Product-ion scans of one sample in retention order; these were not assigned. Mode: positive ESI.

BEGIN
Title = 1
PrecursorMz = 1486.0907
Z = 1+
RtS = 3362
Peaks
- 692.6042 ... 158
- 718.6625 ... 1000
- 719.5195 ... 33
- 724.8085 ... 48
- 732.7644 ... 113
- 742.6700 ... 123
- 744.6753 ... 175
- 758.6949 ... 39
- 760.7240 ... 255
- 761.6570 ... 942
- 762.6138 ... 567
- 767.5890 ... 34
- 768.7206 ... 817
- 782.5869 ... 194
- 794.6724 ... 389
- 808.6836 ... 32
- 901.5453 ... 31
- 1427.0325 ... 87
END

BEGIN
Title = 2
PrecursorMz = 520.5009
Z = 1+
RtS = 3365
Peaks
- 252.2657 ... 137
- 256.2606 ... 20
- 264.2654 ... 1000
- 282.2757 ... 201
END

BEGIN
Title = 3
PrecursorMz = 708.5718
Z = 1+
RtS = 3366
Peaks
- 124.9983 ... 53
- 184.0708 ... 1000
- 185.0743 ... 263
- 186.0750 ... 109
- 266.2805 ... 36
- 267.2840 ... 30
END

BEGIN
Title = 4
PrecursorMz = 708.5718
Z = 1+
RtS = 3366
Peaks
- 184.0628 ... 681
- 184.9900 ... 312
- 186.1073 ... 54
- 266.1323 ... 85
- 268.0324 ... 41
- 269.3081 ... 48
- 347.3199 ... 34
- 448.2804 ... 29
- 514.3604 ... 24
- 519.2878 ... 73
- 525.5079 ... 23
- 561.5909 ... 171
- 562.6964 ... 789
- 583.5820 ... 31
- 584.5563 ... 1000
- 585.6616 ... 63
END

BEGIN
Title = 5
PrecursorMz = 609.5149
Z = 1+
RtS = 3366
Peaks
- 91.0530 ... 223
- 93.0688 ... 453
- 95.0844 ... 667
- 97.0637 ... 349
- 97.1000 ... 221
- 105.0687 ... 187
- 107.0842 ... 316
- 109.0999 ... 257
- 119.0839 ... 297
- 121.0996 ... 479
- 123.1155 ... 145
- 131.0837 ... 134
- 133.0993 ... 236
- 135.1150 ... 305
- 149.1304 ... 130
- 161.1301 ... 123
- 279.2645 ... 1000
- 609.5150 ... 812
END

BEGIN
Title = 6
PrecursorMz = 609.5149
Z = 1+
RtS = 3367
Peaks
- 135.0900 ... 48
- 183.1420 ... 53
- 187.0973 ... 56
- 211.2007 ... 57
- 213.1948 ... 98
- 269.2508 ... 178
- 279.3075 ... 1000
- 285.3485 ... 119
- 287.2731 ... 104
- 303.1572 ... 53
- 305.3105 ... 438
- 311.3071 ... 122
- 355.3969 ... 57
- 517.6318 ... 157
- 535.6286 ... 150
- 553.6635 ... 44
- 573.5353 ... 61
- 591.5627 ... 316
END

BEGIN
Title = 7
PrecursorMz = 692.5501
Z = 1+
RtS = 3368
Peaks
- 131.1229 ... 34
- 184.1287 ... 1000
- 220.8028 ... 50
- 436.4488 ... 365
- 461.8704 ... 108
END

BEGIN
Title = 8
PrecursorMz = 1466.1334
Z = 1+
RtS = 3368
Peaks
- 704.6504 ... 85
- 705.4998 ... 63
- 706.6595 ... 1000
- 720.7161 ... 75
- 735.8102 ... 20
- 760.6669 ... 753
- 761.6055 ... 57
- 774.6226 ... 188
- 789.7430 ... 24
- 791.6599 ... 36
- 875.7554 ... 26
- 887.7079 ... 29
- 889.8894 ... 31
- 901.5330 ... 26
- 943.7395 ... 155
- 1282.9132 ... 34
- 1405.6641 ... 35
- 1407.2841 ... 70
END

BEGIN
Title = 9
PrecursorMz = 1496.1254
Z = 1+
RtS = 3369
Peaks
- 734.5988 ... 839
- 735.5765 ... 678
- 736.6786 ... 57
- 748.8500 ... 98
- 749.7742 ... 190
- 760.6363 ... 1000
- 761.5869 ... 996
- 762.6397 ... 157
- 774.8734 ... 127
- 775.8092 ... 179
- 777.1175 ... 35
- 884.5070 ... 42
- 917.6774 ... 56
- 918.7836 ... 120
- 925.7091 ... 28
- 944.7295 ... 116
- 1435.2832 ... 47
- 1436.2145 ... 162
END

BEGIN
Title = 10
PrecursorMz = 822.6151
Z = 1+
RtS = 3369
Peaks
- 184.0228 ... 1000
- 185.0475 ... 249
- 186.0926 ... 119
- 345.0185 ... 48
- 510.7179 ... 22
- 566.4276 ... 158
- 599.2615 ... 68
- 611.8544 ... 21
- 632.9370 ... 48
- 638.7183 ... 47
- 639.6062 ... 448
- 640.6451 ... 22
- 662.5406 ... 22
- 724.8118 ... 31
- 763.5583 ... 217
- 764.5447 ... 86
END

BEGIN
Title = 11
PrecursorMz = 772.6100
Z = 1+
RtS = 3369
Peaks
- 184.0327 ... 677
- 185.0151 ... 168
- 186.1177 ... 83
- 386.3305 ... 59
- 412.3655 ... 91
- 463.4220 ... 20
- 489.2080 ... 21
- 631.6440 ... 199
- 649.6124 ... 48
- 713.6929 ... 39
- 729.5516 ... 1000
END

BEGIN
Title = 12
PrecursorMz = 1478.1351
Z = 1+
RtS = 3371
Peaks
- 706.6708 ... 43
- 707.6438 ... 29
- 716.7055 ... 34
- 717.8325 ... 62
- 718.6279 ... 1000
- 719.4366 ... 25
- 732.6259 ... 131
- 734.6323 ... 33
- 744.6460 ... 78
- 760.6029 ... 742
- 761.7438 ... 56
- 771.7443 ... 31
- 774.6848 ... 117
- 901.6102 ... 34
- 943.6731 ... 100
- 1419.2234 ... 54
END

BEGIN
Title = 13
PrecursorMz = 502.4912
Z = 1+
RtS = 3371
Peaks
- 264.2594 ... 1000
- 380.5737 ... 28
- 443.4592 ... 99
END

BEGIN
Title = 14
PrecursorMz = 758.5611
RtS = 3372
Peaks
- 184.0257 ... 975
- 259.1832 ... 117
- 358.2957 ... 24
- 612.6918 ... 567
- 613.7386 ... 98
- 617.7725 ... 97
- 634.5729 ... 1000
- 635.5482 ... 247
END

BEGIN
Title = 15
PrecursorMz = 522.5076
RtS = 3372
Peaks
- 252.2657 ... 66
- 253.2689 ... 111
- 254.2719 ... 46
- 257.2639 ... 33
- 264.2654 ... 524
- 265.2689 ... 1000
- 266.2722 ... 561
- 282.2758 ... 103
- 283.2791 ... 210
- 284.2823 ... 122
- 492.4987 ... 32
- 504.4991 ... 78
- 522.5084 ... 176
END

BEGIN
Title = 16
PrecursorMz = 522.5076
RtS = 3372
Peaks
- 125.0117 ... 56
- 184.0455 ... 205
- 217.0774 ... 38
- 256.2693 ... 79
- 265.2499 ... 89
- 267.2998 ... 72
- 495.3829 ... 130
- 504.4945 ... 1000
END

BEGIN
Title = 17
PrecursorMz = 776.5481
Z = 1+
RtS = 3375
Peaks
- 91.0532 ... 112
- 93.0689 ... 110
- 95.0844 ... 107
- 105.0685 ... 99
- 107.0841 ... 73
- 117.0683 ... 50
- 119.0840 ... 102
- 121.0995 ... 80
- 124.9980 ... 54
- 131.0836 ... 72
- 133.0995 ... 74
- 145.0992 ... 57
- 184.0708 ... 1000
- 185.0742 ... 89
- 198.0860 ... 125
- 292.2960 ... 245
- 387.2845 ... 300
- 390.2735 ... 77
END

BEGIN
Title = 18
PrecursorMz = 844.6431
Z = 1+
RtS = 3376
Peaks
- 184.1621 ... 351
- 264.2519 ... 130
- 335.9438 ... 63
- 401.8458 ... 145
- 477.9950 ... 70
- 501.0603 ... 38
- 504.5736 ... 190
- 565.9840 ... 77
- 659.4701 ... 403
- 661.6517 ... 53
- 721.4099 ... 137
- 785.6221 ... 1000
- 788.3845 ... 158
- 812.7211 ... 96
- 826.3955 ... 66
END

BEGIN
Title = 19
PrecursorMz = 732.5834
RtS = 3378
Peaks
- 183.9871 ... 192
- 185.0508 ... 68
- 198.0338 ... 62
- 266.2604 ... 1000
- 292.3127 ... 658
- 293.3174 ... 105
- 294.0932 ... 59
- 327.7769 ... 80
- 390.2090 ... 83
- 446.3772 ... 134
- 464.3501 ... 194
- 578.7303 ... 114
- 586.4783 ... 154
- 587.9294 ... 194
- 607.5703 ... 308
- 608.5497 ... 539
- 609.5686 ... 256
- 717.4023 ... 130
END

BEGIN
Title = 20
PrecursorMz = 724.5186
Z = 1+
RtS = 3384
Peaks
- 91.0532 ... 110
- 93.0688 ... 87
- 95.0845 ... 114
- 105.0687 ... 89
- 107.0843 ... 79
- 117.0686 ... 59
- 119.0842 ... 172
- 121.0998 ... 111
- 129.0531 ... 125
- 131.0839 ... 82
- 133.0996 ... 121
- 147.1150 ... 64
- 171.1147 ... 63
- 203.1767 ... 197
- 266.2808 ... 205
- 269.2230 ... 89
- 361.2696 ... 1000
- 364.2569 ... 389
END

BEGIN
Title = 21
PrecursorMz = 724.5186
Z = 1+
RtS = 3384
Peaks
- 185.1650 ... 30
- 364.2711 ... 605
- 365.0419 ... 21
- 442.2057 ... 64
- 599.6095 ... 77
- 600.6404 ... 1000
- 601.5464 ... 21
- 681.7124 ... 161
- 683.1674 ... 28
- 706.5609 ... 292
END

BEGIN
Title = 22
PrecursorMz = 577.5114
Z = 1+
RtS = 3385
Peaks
- 93.0689 ... 128
- 95.0845 ... 1000
- 97.1001 ... 431
- 107.0843 ... 125
- 109.0999 ... 716
- 111.1155 ... 212
- 121.0997 ... 380
- 123.1154 ... 338
- 135.1151 ... 400
- 137.1308 ... 143
- 149.1305 ... 181
- 151.1461 ... 101
- 163.1460 ... 73
- 165.1616 ... 75
- 239.2335 ... 149
- 247.2386 ... 137
- 265.2492 ... 279
- 577.5110 ... 876
END

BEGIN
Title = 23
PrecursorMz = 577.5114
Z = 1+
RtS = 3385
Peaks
- 128.1198 ... 165
- 141.0550 ... 27
- 151.1211 ... 52
- 163.1282 ... 120
- 165.1670 ... 81
- 209.2517 ... 48
- 210.0831 ... 26
- 239.2546 ... 399
- 265.2389 ... 1000
- 303.3131 ... 99
- 321.2931 ... 332
- 322.2838 ... 81
- 342.8233 ... 53
- 503.6577 ... 362
- 548.3373 ... 34
END

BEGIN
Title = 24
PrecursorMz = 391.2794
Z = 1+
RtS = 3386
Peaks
- 95.0844 ... 25
- 149.0215 ... 134
- 293.2996 ... 1000
- 391.2750 ... 216
END

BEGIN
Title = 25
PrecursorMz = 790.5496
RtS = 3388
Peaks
- 146.9797 ... 55
- 184.0707 ... 1000
- 185.0743 ... 354
- 186.0750 ... 389
- 187.0788 ... 72
- 607.4974 ... 48
- 731.4874 ... 151
END

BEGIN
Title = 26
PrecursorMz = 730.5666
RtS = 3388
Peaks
- 184.0986 ... 1000
- 266.2930 ... 41
- 389.9686 ... 71
- 490.4062 ... 70
- 504.4796 ... 142
- 535.4371 ... 87
- 585.7175 ... 229
- 589.4084 ... 74
- 607.6125 ... 747
- 620.4846 ... 52
- 631.6227 ... 67
- 632.5863 ... 562
- 634.3201 ... 141
- 669.5602 ... 155
- 670.5792 ... 210
- 671.5552 ... 419
- 685.6495 ... 87
- 710.2455 ... 54
END

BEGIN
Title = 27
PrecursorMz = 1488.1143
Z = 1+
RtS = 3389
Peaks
- 577.9632 ... 97
- 669.3852 ... 150
- 718.7184 ... 348
- 719.5282 ... 231
- 720.5668 ... 148
- 728.7220 ... 366
- 744.7697 ... 1000
- 770.7452 ... 809
- 795.8506 ... 82
- 827.1506 ... 96
- 884.8146 ... 280
- 910.7897 ... 130
- 912.1389 ... 107
- 957.8727 ... 158
- 1004.7777 ... 140
- 1080.1559 ... 81
- 1086.5388 ... 104
- 1393.5823 ... 87
END

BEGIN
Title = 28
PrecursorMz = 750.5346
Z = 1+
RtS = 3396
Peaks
- 91.0532 ... 197
- 93.0688 ... 165
- 95.0845 ... 224
- 105.0687 ... 173
- 107.0843 ... 157
- 119.0841 ... 255
- 121.0997 ... 164
- 129.0530 ... 138
- 133.0996 ... 195
- 184.0709 ... 1000
- 185.0744 ... 166
- 203.1766 ... 192
- 266.2807 ... 139
- 292.2960 ... 200
- 361.2694 ... 672
- 364.2567 ... 186
- 387.2848 ... 844
- 390.2721 ... 308
END

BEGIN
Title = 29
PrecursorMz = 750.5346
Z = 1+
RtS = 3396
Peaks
- 184.0963 ... 28
- 361.2878 ... 271
- 364.2425 ... 531
- 364.9432 ... 27
- 387.3582 ... 232
- 390.2874 ... 1000
- 390.9745 ... 38
- 609.7291 ... 37
- 625.6801 ... 29
- 626.5580 ... 123
- 732.6211 ... 210
END

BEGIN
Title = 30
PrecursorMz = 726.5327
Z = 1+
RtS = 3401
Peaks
- 93.0687 ... 36
- 95.0844 ... 101
- 97.1001 ... 31
- 107.0842 ... 30
- 109.0999 ... 60
- 119.0840 ... 33
- 121.0997 ... 46
- 123.1153 ... 38
- 133.0993 ... 37
- 135.1149 ... 32
- 147.1148 ... 28
- 263.2334 ... 35
- 292.2959 ... 100
- 337.2694 ... 1000
- 339.2848 ... 121
- 362.2726 ... 40
- 363.2828 ... 61
- 390.2720 ... 163
END

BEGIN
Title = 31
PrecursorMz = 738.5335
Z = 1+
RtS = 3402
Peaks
- 91.0532 ... 505
- 93.0688 ... 517
- 95.0844 ... 470
- 105.0686 ... 440
- 107.0842 ... 335
- 109.0998 ... 188
- 117.0684 ... 208
- 119.0841 ... 618
- 121.0997 ... 369
- 129.0530 ... 423
- 131.0839 ... 248
- 133.0995 ... 420
- 147.1149 ... 229
- 184.0708 ... 412
- 203.1766 ... 367
- 280.2964 ... 1000
- 361.2693 ... 541
- 378.2718 ... 473
END

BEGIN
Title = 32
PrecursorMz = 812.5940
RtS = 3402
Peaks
- 184.0708 ... 1000
- 185.0743 ... 213
- 186.0750 ... 78
- 207.9953 ... 102
- 605.5418 ... 29
END

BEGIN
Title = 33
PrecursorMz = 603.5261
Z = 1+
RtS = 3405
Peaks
- 93.0688 ... 217
- 95.0844 ... 1000
- 97.1000 ... 505
- 107.0842 ... 236
- 109.0999 ... 677
- 111.1155 ... 285
- 121.0996 ... 669
- 123.1153 ... 253
- 135.1150 ... 675
- 137.1307 ... 107
- 149.1304 ... 339
- 151.1461 ... 116
- 153.1254 ... 73
- 163.1460 ... 132
- 165.1615 ... 101
- 247.2387 ... 226
- 265.2491 ... 478
- 603.5262 ... 747
END

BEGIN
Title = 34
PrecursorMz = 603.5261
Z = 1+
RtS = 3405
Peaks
- 135.0886 ... 61
- 149.1043 ... 54
- 163.1484 ... 37
- 165.1010 ... 27
- 191.2096 ... 21
- 247.2607 ... 166
- 265.2687 ... 1000
- 266.2748 ... 31
- 303.3566 ... 34
- 321.3977 ... 291
- 529.5616 ... 205
- 547.5663 ... 47
END

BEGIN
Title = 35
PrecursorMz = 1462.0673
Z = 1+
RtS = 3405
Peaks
- 124.9984 ... 37
- 184.0708 ... 1000
- 265.2512 ... 22
- 577.5101 ... 155
- 603.5262 ... 180
END

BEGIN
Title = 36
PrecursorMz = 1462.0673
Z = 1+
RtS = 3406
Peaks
- 283.8961 ... 152
- 692.6995 ... 256
- 693.6641 ... 536
- 730.7000 ... 444
- 744.2618 ... 763
- 744.9637 ... 432
- 758.7192 ... 319
- 759.5665 ... 255
- 765.0449 ... 161
- 849.7988 ... 203
- 884.5408 ... 802
- 1016.8252 ... 137
- 1033.5836 ... 490
- 1234.1609 ... 263
- 1347.9243 ... 159
- 1377.1794 ... 1000
- 1402.3409 ... 282
- 1430.3727 ... 208
END

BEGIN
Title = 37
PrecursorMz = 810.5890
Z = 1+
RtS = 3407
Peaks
- 184.0435 ... 1000
- 524.6106 ... 28
- 627.5691 ... 51
- 750.5605 ... 22
- 751.6135 ... 427
END

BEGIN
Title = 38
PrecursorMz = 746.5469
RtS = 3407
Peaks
- 183.9957 ... 749
- 185.0506 ... 183
- 346.3569 ... 20
- 463.4213 ... 23
- 464.2822 ... 34
- 603.5107 ... 83
- 604.6193 ... 108
- 605.6791 ... 1000
- 606.6486 ... 60
- 664.6173 ... 33
- 703.7258 ... 97
- 704.5869 ... 149
END

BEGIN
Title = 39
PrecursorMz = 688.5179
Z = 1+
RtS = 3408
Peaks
- 93.0688 ... 46
- 95.0844 ... 157
- 97.1000 ... 104
- 107.0843 ... 51
- 109.0999 ... 90
- 111.1154 ... 51
- 121.0997 ... 134
- 123.1153 ... 41
- 135.1151 ... 137
- 149.1304 ... 74
- 251.2334 ... 48
- 252.2652 ... 69
- 266.2807 ... 219
- 311.2541 ... 81
- 325.2697 ... 1000
- 339.2848 ... 370
- 350.2410 ... 57
- 364.2566 ... 151
END

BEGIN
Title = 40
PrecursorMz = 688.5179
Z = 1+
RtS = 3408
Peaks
- 246.1425 ... 1000
- 331.1942 ... 701
- 364.2878 ... 863
- 407.3758 ... 930
- 471.1249 ... 705
- 665.5743 ... 553
END

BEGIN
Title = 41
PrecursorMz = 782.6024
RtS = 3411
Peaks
- 146.9799 ... 138
- 184.0710 ... 1000
- 185.0746 ... 22
- 577.5114 ... 65
- 599.4929 ... 164
- 723.4838 ... 110
END

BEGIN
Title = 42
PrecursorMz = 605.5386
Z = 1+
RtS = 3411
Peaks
- 93.0688 ... 144
- 95.0845 ... 764
- 96.0878 ... 146
- 97.1001 ... 427
- 107.0843 ... 137
- 109.0999 ... 535
- 110.1033 ... 116
- 111.1155 ... 255
- 121.0997 ... 442
- 122.1030 ... 141
- 123.1154 ... 256
- 135.1151 ... 434
- 136.1185 ... 137
- 149.1305 ... 205
- 247.2387 ... 140
- 265.2491 ... 301
- 266.2526 ... 190
- 605.5383 ... 1000
END

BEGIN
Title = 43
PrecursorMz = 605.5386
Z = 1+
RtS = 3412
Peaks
- 135.1281 ... 81
- 136.1192 ... 35
- 149.1625 ... 70
- 151.1738 ... 41
- 163.1520 ... 44
- 165.1973 ... 40
- 247.2795 ... 203
- 248.2766 ... 190
- 265.2853 ... 1000
- 266.2368 ... 896
- 267.2398 ... 138
- 321.3054 ... 166
- 322.3015 ... 181
- 323.3034 ... 48
- 530.5934 ... 229
- 531.5676 ... 86
- 548.5921 ... 49
- 605.5388 ... 924
END

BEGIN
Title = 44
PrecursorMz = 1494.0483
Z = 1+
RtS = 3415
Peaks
- 706.6044 ... 183
- 707.6534 ... 184
- 732.6204 ... 827
- 733.6274 ... 1000
- 734.6354 ... 369
- 746.8109 ... 99
- 747.7715 ... 114
- 748.7097 ... 56
- 760.6131 ... 782
- 761.6341 ... 653
- 762.6469 ... 112
- 774.7035 ... 141
- 775.7015 ... 141
- 776.7286 ... 56
- 786.7208 ... 177
- 787.6439 ... 155
- 943.8478 ... 75
- 944.8009 ... 81
END

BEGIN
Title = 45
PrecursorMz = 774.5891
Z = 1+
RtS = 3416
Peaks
- 184.0388 ... 1000
- 184.8777 ... 94
- 198.0571 ... 46
- 303.9082 ... 23
- 389.2878 ... 24
- 417.3034 ... 37
- 449.1940 ... 41
- 477.1965 ... 32
- 479.4303 ... 31
- 504.2484 ... 22
- 510.4959 ... 73
- 650.4913 ... 161
- 731.6633 ... 118
- 757.1899 ... 21
END

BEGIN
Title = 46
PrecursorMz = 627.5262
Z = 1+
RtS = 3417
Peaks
- 91.0532 ... 348
- 93.0688 ... 219
- 95.0844 ... 550
- 97.1001 ... 163
- 105.0686 ... 309
- 107.0843 ... 142
- 109.0999 ... 317
- 117.0684 ... 126
- 119.0841 ... 447
- 121.0996 ... 148
- 123.1153 ... 150
- 131.0839 ... 141
- 133.0995 ... 295
- 147.1149 ... 140
- 203.1766 ... 243
- 341.3008 ... 1000
- 395.3102 ... 114
- 627.5256 ... 185
END

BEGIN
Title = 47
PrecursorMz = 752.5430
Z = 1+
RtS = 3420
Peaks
- 91.0532 ... 297
- 93.0687 ... 297
- 95.0844 ... 306
- 105.0685 ... 219
- 107.0843 ... 204
- 119.0842 ... 209
- 121.0997 ... 195
- 131.0837 ... 149
- 133.0996 ... 182
- 184.0707 ... 251
- 266.2808 ... 229
- 267.2842 ... 270
- 363.2842 ... 210
- 364.2566 ... 224
- 365.2594 ... 286
- 387.2843 ... 564
- 388.2879 ... 1000
- 389.2908 ... 755
END

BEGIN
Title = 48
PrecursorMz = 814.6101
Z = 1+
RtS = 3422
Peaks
- 184.0181 ... 1000
- 185.0128 ... 244
- 186.0029 ... 88
- 508.4345 ... 24
- 549.3737 ... 24
- 629.6419 ... 150
- 634.6248 ... 20
- 673.6774 ... 100
- 691.5632 ... 47
- 755.6483 ... 194
- 771.6084 ... 122
- 796.7268 ... 37
END

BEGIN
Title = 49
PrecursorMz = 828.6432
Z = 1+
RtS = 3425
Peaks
- 184.1691 ... 700
- 223.9804 ... 168
- 260.1931 ... 62
- 463.4525 ... 62
- 464.4616 ... 195
- 488.1335 ... 72
- 489.2834 ... 211
- 490.3385 ... 195
- 544.3574 ... 288
- 643.9451 ... 300
- 730.5236 ... 258
- 769.6631 ... 1000
- 772.7391 ... 148
- 784.7043 ... 390
- 796.8024 ... 177
- 797.4495 ... 112
- 809.8678 ... 184
- 810.7896 ... 144
END

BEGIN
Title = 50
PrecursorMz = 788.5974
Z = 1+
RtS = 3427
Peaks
- 184.0317 ... 1000
- 185.0276 ... 258
- 186.0351 ... 110
END

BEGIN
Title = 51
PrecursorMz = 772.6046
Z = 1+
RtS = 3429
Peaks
- 184.0533 ... 1000
- 185.0347 ... 254
- 186.1141 ... 75
- 631.7080 ... 74
- 649.6773 ... 24
- 713.7153 ... 20
- 729.6189 ... 220
END

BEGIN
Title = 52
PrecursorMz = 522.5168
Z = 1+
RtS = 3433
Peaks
- 95.0844 ... 20
- 97.1001 ... 7
- 109.0999 ... 16
- 123.1154 ... 8
- 184.0709 ... 11
- 256.2603 ... 166
- 266.2808 ... 61
- 284.2912 ... 104
- 504.5071 ... 45
- 522.5170 ... 1000
END

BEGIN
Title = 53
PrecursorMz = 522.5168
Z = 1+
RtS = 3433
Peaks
- 184.1272 ... 531
- 202.8931 ... 21
- 284.2737 ... 46
- 492.4269 ... 27
- 504.4258 ... 1000
- 505.4780 ... 69
- 517.3778 ... 28
END

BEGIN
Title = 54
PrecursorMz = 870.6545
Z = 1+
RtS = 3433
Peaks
- 278.9177 ... 462
- 310.1959 ... 240
- 374.7520 ... 401
- 432.4330 ... 364
- 435.2981 ... 171
- 443.2253 ... 100
- 493.2068 ... 654
- 551.5308 ... 448
- 556.8123 ... 136
- 558.3674 ... 513
- 616.6229 ... 307
- 636.4995 ... 123
- 652.6794 ... 951
- 679.3835 ... 566
- 810.5267 ... 452
- 811.6384 ... 834
- 852.8159 ... 1000
END

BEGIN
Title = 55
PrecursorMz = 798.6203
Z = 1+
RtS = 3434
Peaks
- 184.0309 ... 1000
- 184.9723 ... 152
- 186.0063 ... 126
- 370.3184 ... 24
- 383.0163 ... 22
- 412.3485 ... 34
- 446.0891 ... 23
- 494.3600 ... 23
- 514.4374 ... 59
- 630.5906 ... 22
- 739.6368 ... 189
- 755.5490 ... 64
- 763.0806 ... 48
- 780.7018 ... 112
- 781.4718 ... 85
END

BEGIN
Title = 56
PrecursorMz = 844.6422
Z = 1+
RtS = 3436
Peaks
- 184.0771 ... 232
- 289.8595 ... 30
- 312.0838 ... 29
- 690.1749 ... 21
- 717.5540 ... 20
- 757.6693 ... 37
- 782.7186 ... 23
- 784.5099 ... 186
- 785.5176 ... 1000
- 786.3466 ... 35
- 801.5100 ... 58
- 826.4497 ... 48
- 827.1744 ... 61
- 835.7389 ... 47
END

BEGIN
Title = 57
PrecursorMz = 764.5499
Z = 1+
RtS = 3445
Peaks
- 91.0532 ... 59
- 93.0688 ... 59
- 95.0845 ... 65
- 105.0686 ... 50
- 107.0843 ... 46
- 119.0841 ... 73
- 121.0998 ... 54
- 131.0839 ... 51
- 133.0995 ... 49
- 184.0709 ... 1000
- 185.0744 ... 154
- 186.0752 ... 131
- 280.2967 ... 82
- 306.3114 ... 37
- 361.2692 ... 179
- 378.2721 ... 155
- 387.2847 ... 715
- 404.2873 ... 66
END

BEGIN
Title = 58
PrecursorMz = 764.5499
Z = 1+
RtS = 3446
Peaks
- 184.0214 ... 1000
- 205.1666 ... 50
- 231.9314 ... 79
- 343.3876 ... 193
- 344.1601 ... 314
- 356.3369 ... 192
- 361.3766 ... 289
- 378.3707 ... 373
- 387.1991 ... 931
- 423.2312 ... 145
- 528.0945 ... 84
- 547.5526 ... 137
- 602.6278 ... 88
- 609.5590 ... 630
- 669.1583 ... 288
- 705.6857 ... 321
- 721.6180 ... 335
- 746.7838 ... 381
END

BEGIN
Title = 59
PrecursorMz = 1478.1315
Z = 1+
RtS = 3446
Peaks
- 692.6633 ... 66
- 718.6556 ... 894
- 719.6444 ... 127
- 720.6316 ... 74
- 732.6422 ... 202
- 733.6910 ... 113
- 734.6106 ... 56
- 744.6635 ... 79
- 745.7781 ... 39
- 746.6677 ... 35
- 758.7031 ... 192
- 759.6584 ... 200
- 760.6599 ... 1000
- 774.7156 ... 157
- 786.6451 ... 46
- 901.6630 ... 65
- 943.6985 ... 83
- 1419.3429 ... 62
END

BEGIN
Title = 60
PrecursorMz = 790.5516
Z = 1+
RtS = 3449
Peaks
- 120.9647 ... 126
- 146.9800 ... 32
- 164.0063 ... 202
- 184.0709 ... 1000
- 185.0747 ... 165
- 186.0752 ... 166
- 187.0790 ... 37
- 341.3012 ... 42
- 607.4965 ... 27
- 627.5255 ... 93
- 649.5085 ... 356
- 731.4852 ... 42
- 747.4838 ... 37
END

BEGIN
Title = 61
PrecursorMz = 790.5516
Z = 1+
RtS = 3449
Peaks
- 184.0523 ... 144
- 185.0479 ... 57
- 408.1809 ... 30
- 419.3099 ... 23
- 486.2253 ... 23
- 490.2400 ... 20
- 496.3657 ... 79
- 605.7042 ... 409
- 607.7269 ... 21
- 638.0614 ... 46
- 649.6130 ... 822
- 650.5264 ... 44
- 667.6658 ... 55
- 692.5466 ... 42
- 731.7745 ... 538
- 732.9690 ... 24
- 747.5972 ... 1000
END

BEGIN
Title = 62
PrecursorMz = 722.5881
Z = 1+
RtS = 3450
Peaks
- 124.9983 ... 29
- 184.0710 ... 1000
- 185.0745 ... 244
- 186.0752 ... 108
END

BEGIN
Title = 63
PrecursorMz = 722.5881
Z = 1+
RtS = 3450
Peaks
- 184.1267 ... 1000
- 185.0983 ... 320
- 368.1612 ... 52
- 537.9629 ... 93
- 575.6546 ... 226
- 576.5786 ... 159
- 585.1639 ... 51
- 597.8506 ... 79
- 598.5503 ... 203
END

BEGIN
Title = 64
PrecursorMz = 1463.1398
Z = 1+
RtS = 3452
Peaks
- 718.6010 ... 322
- 719.6683 ... 415
- 720.6361 ... 971
- 732.6229 ... 52
- 733.6145 ... 59
- 734.6747 ... 120
- 744.6323 ... 1000
- 745.6310 ... 481
- 746.6124 ... 153
- 758.6306 ... 170
- 759.7025 ... 66
- 901.6014 ... 26
- 902.6544 ... 27
- 903.7046 ... 50
- 927.7079 ... 97
- 928.6508 ... 38
- 1404.0751 ... 35
- 1405.1421 ... 72
END

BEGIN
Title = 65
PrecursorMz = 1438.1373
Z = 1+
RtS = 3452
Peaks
- 718.6412 ... 845
- 719.6858 ... 317
- 720.6189 ... 1000
- 732.6252 ... 153
- 733.6759 ... 45
- 734.6315 ... 122
- 901.6963 ... 92
- 902.6981 ... 30
- 903.6814 ... 54
- 1379.2681 ... 60
END

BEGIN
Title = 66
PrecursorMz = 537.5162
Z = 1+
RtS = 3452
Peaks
- 95.0844 ... 67
- 97.0998 ... 37
- 109.0998 ... 59
- 239.2333 ... 36
- 281.0462 ... 21
- 281.2919 ... 200
- 282.0461 ... 24
- 282.2753 ... 1000
- 297.2726 ... 23
- 299.0580 ... 23
- 299.3017 ... 257
- 537.5173 ... 57
END

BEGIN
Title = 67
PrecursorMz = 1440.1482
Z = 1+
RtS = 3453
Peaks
- 718.6465 ... 256
- 719.6434 ... 283
- 720.6550 ... 1000
- 721.6389 ... 454
- 722.6818 ... 52
- 732.6075 ... 42
- 733.6455 ... 56
- 734.6486 ... 158
- 735.7036 ... 53
- 901.6729 ... 25
- 902.6819 ... 43
- 903.7181 ... 72
- 904.8124 ... 28
- 1380.1466 ... 33
- 1381.2307 ... 33
END

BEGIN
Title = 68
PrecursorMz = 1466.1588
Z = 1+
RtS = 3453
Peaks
- 719.7219 ... 73
- 720.6572 ... 908
- 721.6445 ... 1000
- 722.6434 ... 252
- 734.6427 ... 88
- 735.6827 ... 117
- 744.6541 ... 470
- 745.6407 ... 643
- 746.6605 ... 363
- 747.6945 ... 50
- 758.6796 ... 94
- 759.6490 ... 131
- 760.6590 ... 71
- 903.8846 ... 55
- 928.6774 ... 101
- 929.7411 ... 50
- 1406.1970 ... 66
- 1407.2397 ... 66
END

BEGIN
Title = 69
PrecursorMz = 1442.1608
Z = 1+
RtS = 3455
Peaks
- 719.8237 ... 31
- 720.6653 ... 682
- 721.6453 ... 1000
- 722.6498 ... 327
- 734.6597 ... 100
- 735.6921 ... 163
- 736.6769 ... 44
- 903.7288 ... 51
- 904.7394 ... 80
- 905.7433 ... 39
- 1382.2938 ... 33
- 1383.2351 ... 40
END

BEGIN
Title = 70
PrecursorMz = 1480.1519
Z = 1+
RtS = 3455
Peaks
- 718.6591 ... 169
- 719.6814 ... 178
- 720.6696 ... 1000
- 721.6780 ... 237
- 732.6674 ... 45
- 733.7147 ... 51
- 734.6776 ... 180
- 735.6708 ... 78
- 745.6846 ... 56
- 758.6847 ... 227
- 759.7012 ... 333
- 760.6565 ... 770
- 761.6532 ... 201
- 773.7268 ... 62
- 774.7009 ... 146
- 943.7274 ... 88
- 1420.1860 ... 57
- 1421.3057 ... 58
END

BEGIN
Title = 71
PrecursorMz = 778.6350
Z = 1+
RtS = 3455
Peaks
- 124.9988 ... 32
- 146.9797 ... 35
- 184.0708 ... 1000
- 185.0744 ... 360
- 186.0749 ... 397
- 187.0789 ... 64
END

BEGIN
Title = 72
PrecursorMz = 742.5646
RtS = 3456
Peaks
- 146.9799 ... 309
- 184.0709 ... 333
- 537.5168 ... 433
- 559.4987 ... 137
- 682.4747 ... 38
- 683.4893 ... 1000
- 742.5621 ... 233
END

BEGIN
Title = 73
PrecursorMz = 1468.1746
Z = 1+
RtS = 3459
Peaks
- 720.6650 ... 706
- 721.6431 ... 905
- 722.6696 ... 558
- 723.6888 ... 143
- 734.7484 ... 108
- 735.6815 ... 145
- 745.6710 ... 130
- 746.7037 ... 671
- 747.6929 ... 1000
- 748.6572 ... 539
- 760.7264 ... 135
- 761.7532 ... 155
- 762.8040 ... 68
- 904.7939 ... 83
- 905.7603 ... 69
- 930.8220 ... 86
- 931.7668 ... 71
- 1409.1598 ... 118
END

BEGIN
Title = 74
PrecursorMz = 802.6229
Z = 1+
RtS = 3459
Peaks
- 184.0167 ... 1000
- 185.0035 ... 267
- 186.0380 ... 109
- 617.6644 ... 32
- 743.6506 ... 23
END

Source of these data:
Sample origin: Homo sapiens
Acquired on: LTQ Orbitrap Velos
Preparation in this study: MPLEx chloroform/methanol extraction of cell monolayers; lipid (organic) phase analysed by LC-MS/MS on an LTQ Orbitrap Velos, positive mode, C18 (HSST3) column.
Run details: strain: Calu-3; material: cultured lung cells, lipid extract; method: lipidomics LC-MS/MS, positive mode, C18 column, LTQ Orbitrap Velos; treatment: mock infection; time: 7 h; extract: MPLEx chloroform/methanol, organic phase (lipids)
Data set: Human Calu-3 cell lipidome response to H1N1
